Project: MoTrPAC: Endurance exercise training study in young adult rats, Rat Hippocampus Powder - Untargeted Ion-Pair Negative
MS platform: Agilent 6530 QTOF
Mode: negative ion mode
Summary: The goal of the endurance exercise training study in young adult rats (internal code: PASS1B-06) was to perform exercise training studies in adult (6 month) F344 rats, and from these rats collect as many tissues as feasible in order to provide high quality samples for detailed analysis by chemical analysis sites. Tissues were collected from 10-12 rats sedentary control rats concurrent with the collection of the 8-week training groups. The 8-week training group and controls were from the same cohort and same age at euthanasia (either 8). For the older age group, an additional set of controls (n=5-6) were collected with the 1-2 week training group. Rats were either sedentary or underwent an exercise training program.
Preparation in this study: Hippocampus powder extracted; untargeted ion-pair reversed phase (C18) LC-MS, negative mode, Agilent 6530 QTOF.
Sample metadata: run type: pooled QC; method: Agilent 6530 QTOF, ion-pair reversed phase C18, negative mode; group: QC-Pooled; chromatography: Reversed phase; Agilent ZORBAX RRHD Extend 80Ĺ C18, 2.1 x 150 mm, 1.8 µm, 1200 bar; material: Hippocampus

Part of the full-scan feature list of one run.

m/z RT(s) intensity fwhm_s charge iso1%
1001.416 573 8.9e2 7 - -
456.048 574 2.1e3 7 - -
1040.040 574 2.0e3 4 - -
671.122 574 1.1e3 9 - -
683.080 574 1.0e3 11 - -
478.029 574 9.9e2 4 - -
610.058 574 9.6e2 8 - -
618.085 575 4.1e3 5 1 18
509.102 575 1.6e3 11 - -
415.098 575 1.5e3 6 - -
600.087 575 1.5e3 11 1 45
632.103 575 1.2e3 7 - -
683.074 575 1.0e3 7 - -
755.095 576 2.4e3 5 1 34
777.075 576 1.2e3 7 - -
1147.150 576 1.0e3 7 - -
510.105 576 9.2e2 5 - -
901.135 576 8.9e2 7 - -
580.046 577 3.6e3 8 1 18
498.106 577 3.1e3 7 - -
426.026 577 1.8e3 8 - -
643.043 577 1.6e3 6 - -
764.130 577 1.3e3 14 - -
396.054 577 1.2e3 4 - -
856.072 577 1.2e3 4 - -
818.092 577 1.1e3 7 - -
917.056 577 1.1e3 10 - -
906.121 577 9.9e2 5 - -
961.090 577 9.3e2 7 - -
947.131 577 8.9e2 4 - -
566.123 578 3.6e3 8 1 37
834.088 578 2.3e3 5 - -
1117.134 578 2.0e3 5 1 60
1139.119 578 1.9e3 6 1 45
404.044 578 1.6e3 5 - -
480.982 578 1.4e3 6 - -
792.129 578 1.3e3 18 1 60
1084.091 578 1.3e3 4 - -
1062.030 578 1.2e3 6 - -
710.988 578 1.2e3 5 - -
